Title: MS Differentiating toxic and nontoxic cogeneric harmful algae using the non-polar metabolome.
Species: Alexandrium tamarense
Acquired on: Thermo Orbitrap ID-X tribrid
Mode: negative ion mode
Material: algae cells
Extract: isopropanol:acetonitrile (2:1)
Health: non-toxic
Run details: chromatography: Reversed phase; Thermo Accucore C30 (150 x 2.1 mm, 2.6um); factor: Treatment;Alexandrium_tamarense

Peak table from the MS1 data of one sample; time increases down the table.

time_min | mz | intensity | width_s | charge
1.46 | 479.266 | 1.6e5 | 12 | -
1.46 | 480.268 | 1.0e5 | 7 | -
1.46 | 893.400 | 9.6e4 | 18 | 1
1.47 | 558.327 | 2.2e5 | 8 | 1
1.47 | 637.323 | 1.6e5 | 7 | 1
1.47 | 705.360 | 1.5e5 | 6 | 1
1.47 | 200.859 | 1.3e5 | 8 | -
1.47 | 1037.497 | 1.1e5 | 16 | -
1.48 | 1067.580 | 2.8e5 | 3 | 1
1.48 | 635.214 | 2.1e5 | 10 | -
1.48 | 477.323 | 1.5e5 | 8 | -
1.48 | 568.963 | 1.3e5 | 9 | -
1.48 | 741.368 | 1.2e5 | 7 | -
1.48 | 319.817 | 1.1e5 | 3 | -
1.49 | 674.130 | 2.3e5 | 3 | -
1.49 | 201.802 | 2.2e5 | 2 | -
1.49 | 672.133 | 2.0e5 | 3 | -
1.49 | 645.343 | 1.8e5 | 15 | 1
1.49 | 162.839 | 1.7e5 | 3 | -
1.49 | 671.163 | 1.5e5 | 10 | 1
1.49 | 321.814 | 1.4e5 | 2 | -
1.49 | 415.318 | 1.4e5 | 6 | -
1.49 | 741.337 | 1.2e5 | 9 | -
1.49 | 160.842 | 1.2e5 | 3 | -
1.49 | 683.163 | 1.1e5 | 4 | -
1.49 | 592.264 | 1.0e5 | 7 | -
1.50 | 291.197 | 5.3e5 | 8 | 1
1.50 | 279.164 | 2.5e5 | 8 | -
1.50 | 790.447 | 1.8e5 | 5 | -
1.50 | 725.379 | 1.4e5 | 7 | -
1.50 | 425.149 | 1.1e5 | 6 | -
1.50 | 580.349 | 5.8e5 | 7 | 1
1.50 | 623.344 | 2.1e5 | 6 | 1
1.50 | 601.356 | 1.7e5 | 4 | -
1.50 | 395.259 | 1.4e5 | 9 | -
1.50 | 508.314 | 1.4e5 | 7 | -
1.50 | 638.254 | 1.3e5 | 7 | -
1.50 | 275.169 | 1.3e5 | 8 | -
1.50 | 429.192 | 1.2e5 | 7 | -
1.51 | 821.473 | 2.5e5 | 4 | 1
1.51 | 312.168 | 1.8e5 | 9 | -
1.51 | 671.200 | 1.7e5 | 11 | -
1.51 | 751.406 | 1.7e5 | 7 | -
1.51 | 512.295 | 1.7e5 | 7 | -
1.51 | 379.156 | 1.5e5 | 9 | -
1.51 | 721.365 | 1.3e5 | 4 | -
1.51 | 732.405 | 1.2e5 | 3 | -
1.51 | 537.018 | 1.1e5 | 3 | -
1.51 | 589.174 | 1.0e5 | 7 | -
1.52 | 291.161 | 1.6e5 | 7 | -
1.52 | 688.425 | 1.6e5 | 6 | 1
1.52 | 669.383 | 1.0e5 | 5 | -
1.53 | 556.349 | 5.7e5 | 6 | 1
1.53 | 574.286 | 2.9e5 | 7 | 1
1.53 | 1069.596 | 2.1e5 | 6 | 1
1.53 | 475.198 | 1.0e5 | 7 | -
1.53 | 1284.803 | 1.0e5 | 4 | -
1.53 | 748.284 | 9.8e4 | 8 | -
1.53 | 957.520 | 9.6e4 | 6 | -
1.54 | 511.292 | 5.8e5 | 7 | -
1.54 | 1025.479 | 3.4e5 | 11 | -
1.54 | 314.168 | 2.8e5 | 8 | -
1.54 | 899.474 | 2.7e5 | 7 | 1
1.54 | 633.303 | 2.5e5 | 9 | 1
1.54 | 653.318 | 1.8e5 | 7 | 1
1.54 | 685.179 | 1.3e5 | 9 | -
1.54 | 654.386 | 1.1e5 | 7 | -
1.55 | 422.255 | 2.4e5 | 4 | -
1.55 | 933.434 | 2.0e5 | 8 | 1
1.55 | 837.483 | 2.0e5 | 7 | 1
1.55 | 653.382 | 1.6e5 | 6 | -
1.55 | 291.200 | 1.4e5 | 8 | -
1.55 | 405.228 | 1.2e5 | 8 | -
1.55 | 469.030 | 1.1e5 | 35 | -
1.55 | 376.249 | 9.8e4 | 6 | -
1.56 | 422.230 | 3.8e5 | 2 | -
1.56 | 538.751 | 2.9e5 | 6 | -
1.56 | 747.281 | 2.2e5 | 8 | -
1.56 | 353.233 | 2.1e5 | 8 | 1
1.56 | 543.186 | 1.4e5 | 6 | -
1.56 | 1118.664 | 1.2e5 | 3 | 1
1.56 | 620.313 | 1.0e5 | 7 | -
1.57 | 967.669 | 5.6e5 | 5 | 1
1.57 | 1217.860 | 2.9e5 | 4 | 1
1.57 | 574.320 | 2.4e5 | 7 | 1
1.57 | 1026.482 | 2.0e5 | 11 | 1
1.57 | 490.243 | 1.3e5 | 6 | -
1.57 | 933.525 | 1.1e5 | 3 | 1
1.58 | 496.306 | 3.4e5 | 7 | 1
1.58 | 951.689 | 2.5e5 | 4 | 1
1.58 | 413.270 | 2.0e5 | 7 | 1
1.58 | 560.343 | 1.4e5 | 7 | 1
1.58 | 401.254 | 1.2e5 | 6 | -
1.58 | 872.535 | 1.1e5 | 5 | 1
1.58 | 701.291 | 1.0e5 | 3 | -
1.59 | 941.660 | 3.9e5 | 4 | 1
1.59 | 546.743 | 2.3e5 | 7 | -
1.59 | 1065.667 | 2.0e5 | 5 | 1
1.59 | 1023.517 | 1.9e5 | 8 | -
1.60 | 341.212 | 2.8e5 | 9 | -
1.60 | 1067.701 | 2.6e5 | 5 | 1
1.60 | 751.406 | 1.7e5 | 14 | 1
1.61 | 463.216 | 1.5e5 | 9 | 1
1.61 | 423.007 | 1.1e5 | 12 | -
1.62 | 881.418 | 2.5e5 | 8 | 1
1.62 | 359.222 | 1.8e5 | 14 | -
1.62 | 369.207 | 1.7e5 | 6 | -
1.62 | 590.354 | 1.3e5 | 12 | -
1.62 | 805.326 | 1.1e5 | 8 | -
1.62 | 477.271 | 2.4e5 | 6 | -
1.62 | 1023.517 | 1.7e5 | 2 | -
1.62 | 295.228 | 1.5e5 | 7 | -
1.62 | 655.333 | 1.5e5 | 8 | -
1.62 | 679.333 | 1.1e5 | 4 | -
1.62 | 221.155 | 9.6e4 | 6 | -
1.63 | 337.184 | 1.9e5 | 12 | -
1.63 | 667.333 | 1.8e5 | 7 | 1
1.63 | 204.989 | 1.0e5 | 24 | -
1.63 | 415.021 | 9.7e4 | 18 | -
1.64 | 895.434 | 3.2e5 | 8 | -
1.64 | 341.004 | 1.3e5 | 25 | -
1.65 | 707.344 | 3.9e5 | 11 | 1
1.65 | 861.410 | 2.2e5 | 24 | 1
1.66 | 618.960 | 2.7e5 | 6 | -
1.66 | 249.150 | 1.9e5 | 6 | -
1.66 | 546.331 | 1.2e5 | 6 | -
1.66 | 423.222 | 1.0e5 | 8 | -
1.67 | 505.297 | 1.8e5 | 6 | 1
1.67 | 896.437 | 1.7e5 | 7 | 1
1.67 | 566.354 | 1.0e5 | 7 | -
1.67 | 693.349 | 1.0e5 | 9 | -
1.68 | 411.254 | 5.0e5 | 6 | -
1.68 | 435.312 | 2.7e5 | 7 | 1
1.68 | 398.242 | 1.6e5 | 7 | -
1.69 | 397.227 | 5.6e5 | 7 | 1
1.69 | 661.338 | 1.5e5 | 10 | 1
1.70 | 771.381 | 4.0e5 | 7 | 1
1.70 | 651.300 | 3.4e5 | 6 | 1
1.70 | 695.365 | 1.8e5 | 6 | -
1.70 | 1112.219 | 1.4e5 | 4 | -
1.70 | 405.017 | 1.2e5 | 15 | -
1.70 | 799.376 | 1.2e5 | 5 | -
1.70 | 736.323 | 1.0e5 | 11 | -
1.70 | 487.020 | 1.0e5 | 35 | -
1.70 | 466.295 | 9.8e4 | 7 | -
1.71 | 397.238 | 5.6e5 | 6 | -
1.71 | 720.344 | 1.8e5 | 8 | -
1.71 | 412.257 | 1.4e5 | 6 | -
1.71 | 323.190 | 9.6e4 | 7 | -
1.72 | 674.352 | 4.4e5 | 8 | 1
1.72 | 1144.680 | 2.6e5 | 5 | 1
1.72 | 1447.918 | 2.0e5 | 4 | 1
1.72 | 422.328 | 1.7e5 | 3 | -
1.72 | 1729.099 | 1.5e5 | 3 | 1
1.72 | 381.265 | 1.4e5 | 4 | -
1.72 | 854.546 | 1.3e5 | 4 | 1
1.72 | 327.188 | 1.3e5 | 9 | -
1.73 | 441.253 | 4.0e5 | 5 | 1
1.73 | 788.975 | 1.4e5 | 5 | -
1.73 | 506.304 | 1.4e5 | 4 | -
1.73 | 291.008 | 1.1e5 | 39 | -
1.73 | 355.285 | 1.1e5 | 14 | -
1.73 | 501.287 | 9.7e4 | 7 | -
1.74 | 560.315 | 2.2e5 | 6 | -
1.74 | 173.435 | 1.4e5 | 8 | -
1.74 | 697.290 | 1.1e5 | 7 | -
1.74 | 417.017 | 9.6e4 | 4 | -
1.74 | 583.038 | 9.6e4 | 14 | -
1.74 | 774.452 | 4.1e5 | 5 | 1
1.74 | 357.207 | 2.6e5 | 5 | -
1.74 | 608.243 | 2.5e5 | 4 | 1
1.74 | 863.499 | 2.4e5 | 5 | 1
1.74 | 573.283 | 1.6e5 | 7 | -
1.75 | 711.267 | 5.4e5 | 7 | 1
1.75 | 485.280 | 2.2e5 | 6 | -
1.75 | 703.380 | 1.2e5 | 5 | 1
1.76 | 666.386 | 5.3e5 | 6 | 1
1.76 | 651.376 | 1.5e5 | 7 | -
1.76 | 529.306 | 1.4e5 | 4 | -
1.77 | 861.464 | 2.7e5 | 5 | -
1.77 | 1053.510 | 1.4e5 | 7 | 1
1.78 | 399.254 | 5.2e5 | 6 | 1
1.78 | 297.244 | 4.5e5 | 5 | 1
1.78 | 837.431 | 3.4e5 | 4 | 1
1.78 | 392.247 | 2.7e5 | 6 | -
1.78 | 393.172 | 1.7e5 | 6 | -
1.78 | 653.301 | 1.6e5 | 13 | 1
1.78 | 153.868 | 1.0e5 | 6 | -
1.79 | 520.350 | 5.0e5 | 6 | 1
1.79 | 789.483 | 4.3e5 | 4 | 1
1.79 | 250.145 | 2.9e5 | 5 | 1
1.79 | 717.349 | 1.5e5 | 6 | 1
1.79 | 971.535 | 1.4e5 | 7 | 1
1.79 | 732.368 | 1.3e5 | 6 | -
1.79 | 170.833 | 1.1e5 | 4 | -
1.79 | 642.386 | 1.1e5 | 5 | -
1.80 | 199.805 | 6.2e5 | 3 | -
1.80 | 499.269 | 3.1e5 | 6 | 1
1.80 | 805.326 | 2.8e5 | 6 | 1
1.80 | 353.215 | 1.6e5 | 2 | -
1.80 | 463.292 | 1.5e5 | 4 | -
1.80 | 200.859 | 1.3e5 | 4 | -
1.80 | 523.350 | 1.2e5 | 4 | -
1.80 | 160.842 | 1.1e5 | 2 | -
1.80 | 201.802 | 1.0e5 | 3 | -
1.81 | 623.274 | 3.6e5 | 4 | 1
1.81 | 577.284 | 2.9e5 | 5 | 1
1.81 | 713.951 | 2.4e5 | 8 | -
1.81 | 635.307 | 2.2e5 | 4 | 1
1.81 | 634.359 | 1.2e5 | 4 | -
1.81 | 369.301 | 1.2e5 | 9 | -
1.81 | 226.995 | 1.0e5 | 61 | -
1.81 | 561.270 | 9.8e4 | 5 | -
1.82 | 481.258 | 5.4e5 | 7 | 1
1.82 | 1021.502 | 3.9e5 | 20 | 1
1.82 | 731.365 | 3.4e5 | 5 | -
1.82 | 719.365 | 3.3e5 | 7 | 1
1.82 | 857.433 | 3.3e5 | 13 | -
1.82 | 1023.517 | 2.7e5 | 10 | 1
1.82 | 742.417 | 9.9e4 | 8 | -
1.83 | 369.207 | 4.2e5 | 5 | 1
1.83 | 656.401 | 3.9e5 | 5 | 1
1.83 | 508.277 | 2.3e5 | 6 | -
1.83 | 629.258 | 2.2e5 | 6 | 1
1.83 | 515.266 | 2.0e5 | 6 | 1
1.83 | 367.216 | 1.9e5 | 6 | -
1.83 | 571.288 | 1.7e5 | 6 | -
1.83 | 675.248 | 1.7e5 | 4 | 1
1.83 | 373.010 | 1.4e5 | 24 | -
1.83 | 741.260 | 1.4e5 | 5 | -
1.83 | 551.243 | 1.3e5 | 6 | -
1.83 | 993.507 | 1.2e5 | 11 | 1
1.83 | 367.285 | 1.0e5 | 7 | -
1.84 | 455.014 | 1.3e5 | 24 | -
1.84 | 655.168 | 1.2e5 | 6 | -
1.85 | 608.380 | 3.5e5 | 4 | 1
1.85 | 159.975 | 1.8e5 | 14 | -
1.85 | 663.426 | 1.5e5 | 6 | 1
1.85 | 668.957 | 1.2e5 | 7 | -
1.86 | 419.302 | 2.1e5 | 12 | -
1.86 | 367.230 | 1.1e5 | 4 | -
1.86 | 416.338 | 1.1e5 | 5 | -
1.86 | 197.808 | 5.9e5 | 3 | -
1.86 | 195.811 | 3.9e5 | 2 | -
1.86 | 199.805 | 3.3e5 | 2 | -
1.86 | 756.433 | 2.7e5 | 6 | 1
1.86 | 671.200 | 2.2e5 | 4 | 1
1.86 | 784.994 | 2.1e5 | 4 | -
1.86 | 898.971 | 1.7e5 | 6 | -
1.86 | 602.352 | 1.7e5 | 5 | 1
1.86 | 1039.512 | 1.5e5 | 15 | -
1.86 | 909.449 | 1.4e5 | 7 | 1
1.86 | 259.002 | 1.1e5 | 24 | -
1.86 | 721.381 | 1.0e5 | 6 | -
1.86 | 519.217 | 1.0e5 | 4 | -
1.87 | 733.381 | 4.9e5 | 6 | 1
1.87 | 725.379 | 4.3e5 | 6 | 1
1.87 | 861.434 | 3.0e5 | 4 | 1
1.87 | 921.449 | 2.9e5 | 4 | 1
1.87 | 519.274 | 2.2e5 | 6 | 1
1.87 | 441.265 | 1.7e5 | 6 | 1
1.87 | 639.173 | 1.6e5 | 3 | -
1.87 | 1049.533 | 1.5e5 | 11 | 1
1.87 | 701.210 | 1.2e5 | 5 | -
1.87 | 659.236 | 1.2e5 | 4 | 1
1.87 | 829.438 | 9.8e4 | 12 | -
1.88 | 826.460 | 3.9e5 | 4 | 1
1.88 | 418.263 | 1.7e5 | 6 | -
1.88 | 362.237 | 1.5e5 | 4 | -
1.88 | 1174.546 | 1.3e5 | 3 | -
1.88 | 851.435 | 9.7e4 | 5 | -
1.89 | 863.426 | 3.7e5 | 5 | 1
1.89 | 695.368 | 2.3e5 | 6 | -
1.89 | 1023.732 | 2.1e5 | 4 | 1
1.89 | 411.242 | 1.9e5 | 4 | -
1.89 | 673.338 | 1.8e5 | 4 | 1
1.89 | 858.436 | 1.7e5 | 15 | -
1.89 | 849.420 | 1.7e5 | 8 | 1
1.89 | 693.419 | 1.5e5 | 3 | -
1.89 | 962.490 | 1.2e5 | 4 | 1
1.90 | 338.209 | 4.8e5 | 2 | -
1.90 | 861.465 | 3.3e5 | 11 | -
1.90 | 1263.360 | 2.6e5 | 4 | 1
1.90 | 869.548 | 2.4e5 | 4 | 1
1.90 | 711.487 | 2.2e5 | 4 | -
1.90 | 824.447 | 2.2e5 | 7 | 1
1.90 | 599.299 | 2.2e5 | 4 | 1
1.90 | 891.457 | 2.1e5 | 5 | 1
1.90 | 713.503 | 2.0e5 | 3 | 1
1.90 | 723.305 | 2.0e5 | 4 | 1
1.90 | 303.200 | 1.9e5 | 6 | -
1.90 | 524.337 | 1.8e5 | 4 | 1
1.90 | 671.474 | 1.7e5 | 6 | 1
1.91 | 835.416 | 4.3e5 | 3 | 1
1.91 | 629.225 | 4.1e5 | 4 | 1
1.91 | 935.465 | 2.9e5 | 6 | 1
1.91 | 637.323 | 1.8e5 | 4 | 1
1.91 | 985.551 | 1.6e5 | 5 | 1
1.91 | 889.442 | 1.4e5 | 7 | 1
1.91 | 411.254 | 1.4e5 | 4 | -
1.91 | 879.421 | 1.2e5 | 6 | -
1.91 | 923.465 | 1.2e5 | 6 | -
1.91 | 1011.681 | 1.1e5 | 3 | 1
1.91 | 1169.646 | 1.1e5 | 3 | -
1.91 | 295.228 | 1.0e5 | 5 | -
1.91 | 979.381 | 1.0e5 | 4 | 1
1.92 | 903.530 | 5.7e5 | 3 | 1
1.92 | 757.511 | 3.5e5 | 5 | 1
1.92 | 1153.651 | 2.6e5 | 4 | 1
1.92 | 783.162 | 2.6e5 | 3 | 1
1.92 | 969.433 | 2.1e5 | 3 | 1
1.92 | 823.542 | 1.9e5 | 7 | 1
1.92 | 673.188 | 1.8e5 | 5 | -
1.92 | 899.402 | 1.7e5 | 5 | 1
1.92 | 1151.635 | 1.5e5 | 3 | 1
1.92 | 1098.722 | 1.4e5 | 3 | -
1.92 | 455.269 | 1.1e5 | 4 | -
1.92 | 897.442 | 1.1e5 | 10 | -
1.92 | 1025.479 | 1.1e5 | 9 | 1
1.92 | 1163.750 | 9.8e4 | 3 | 1
1.93 | 737.172 | 2.9e5 | 5 | 1
1.93 | 455.244 | 1.6e5 | 5 | 1
1.93 | 1335.586 | 1.3e5 | 3 | 1
1.93 | 831.454 | 1.2e5 | 10 | -
1.93 | 961.391 | 1.2e5 | 3 | 1
1.93 | 397.238 | 1.1e5 | 3 | -
1.93 | 243.197 | 9.7e4 | 7 | -
1.94 | 367.231 | 4.9e5 | 3 | -
1.94 | 1294.373 | 4.0e5 | 4 | 1
1.94 | 1247.365 | 3.6e5 | 3 | 1
1.94 | 1293.371 | 3.0e5 | 4 | -
1.94 | 717.396 | 3.0e5 | 4 | 1
1.94 | 679.407 | 2.1e5 | 3 | -
1.94 | 659.155 | 2.0e5 | 4 | 1
1.94 | 820.424 | 1.4e5 | 7 | -
1.94 | 875.384 | 1.3e5 | 5 | -
1.94 | 803.493 | 1.3e5 | 2 | -
1.94 | 1097.718 | 1.2e5 | 4 | -
1.94 | 439.125 | 1.2e5 | 3 | -
1.94 | 1156.670 | 1.2e5 | 3 | -
1.95 | 672.185 | 6.6e5 | 6 | -
1.95 | 343.227 | 4.7e5 | 8 | 1
1.95 | 897.372 | 4.6e5 | 3 | 1
1.95 | 689.246 | 2.0e5 | 3 | -
1.95 | 721.451 | 1.8e5 | 3 | -
1.95 | 399.218 | 1.4e5 | 6 | -
1.95 | 425.270 | 1.3e5 | 4 | -
1.95 | 170.833 | 1.0e5 | 3 | -
1.95 | 407.187 | 1.0e5 | 7 | -
1.96 | 536.345 | 5.0e5 | 5 | 1
1.96 | 851.447 | 3.8e5 | 6 | 1
1.96 | 373.111 | 3.4e5 | 2 | -
1.96 | 969.556 | 2.9e5 | 4 | 1
1.96 | 1043.499 | 2.2e5 | 5 | -
1.96 | 875.444 | 2.0e5 | 14 | -
1.96 | 425.327 | 1.4e5 | 7 | -
1.96 | 767.426 | 1.2e5 | 7 | 1
1.96 | 505.354 | 1.1e5 | 10 | -
1.97 | 273.187 | 5.9e5 | 4 | 1
1.97 | 1299.540 | 3.8e5 | 3 | 1
1.97 | 819.421 | 3.4e5 | 6 | -
1.97 | 264.161 | 2.3e5 | 9 | -
1.97 | 308.998 | 1.3e5 | 13 | -
1.98 | 417.211 | 2.4e5 | 8 | 1
1.98 | 895.426 | 1.2e5 | 23 | -
1.98 | 674.412 | 9.6e4 | 7 | -
1.98 | 588.375 | 5.9e5 | 4 | 1
1.98 | 861.465 | 2.7e5 | 3 | -
1.98 | 757.381 | 2.2e5 | 4 | 1
1.99 | 602.352 | 4.9e5 | 7 | -
1.99 | 699.381 | 4.0e5 | 4 | 1
1.99 | 888.969 | 1.4e5 | 3 | -
1.99 | 383.223 | 1.2e5 | 12 | -
1.99 | 461.364 | 9.7e4 | 4 | -
2.00 | 429.286 | 3.6e5 | 5 | 1
2.00 | 1310.803 | 2.6e5 | 3 | 1
2.00 | 476.302 | 1.3e5 | 4 | -
2.00 | 457.260 | 1.1e5 | 6 | -
2.00 | 255.233 | 9.7e4 | 6 | -
2.01 | 1513.100 | 4.4e5 | 4 | 1
2.01 | 1550.394 | 1.8e5 | 4 | 2
2.01 | 463.286 | 1.7e5 | 8 | -
2.01 | 1795.579 | 1.6e5 | 2 | 2
2.01 | 718.954 | 1.1e5 | 5 | -
2.01 | 507.370 | 1.0e5 | 6 | -
2.02 | 1305.710 | 3.3e5 | 4 | 2
2.02 | 771.396 | 2.8e5 | 4 | 1
2.02 | 1480.401 | 2.8e5 | 3 | 1
2.02 | 1654.089 | 2.5e5 | 3 | 1
2.02 | 397.332 | 2.4e5 | 4 | 1
2.02 | 1235.216 | 2.1e5 | 4 | 2
2.02 | 1198.751 | 1.8e5 | 3 | 1
2.02 | 1795.079 | 1.7e5 | 3 | 1
2.02 | 1091.720 | 1.4e5 | 3 | 1
2.02 | 1103.544 | 1.3e5 | 9 | 1
2.02 | 756.454 | 1.1e5 | 8 | 1
2.02 | 521.290 | 9.7e4 | 6 | -
2.02 | 1479.899 | 9.7e4 | 3 | -
2.03 | 629.348 | 5.5e5 | 6 | 1
2.03 | 692.459 | 3.5e5 | 3 | 1
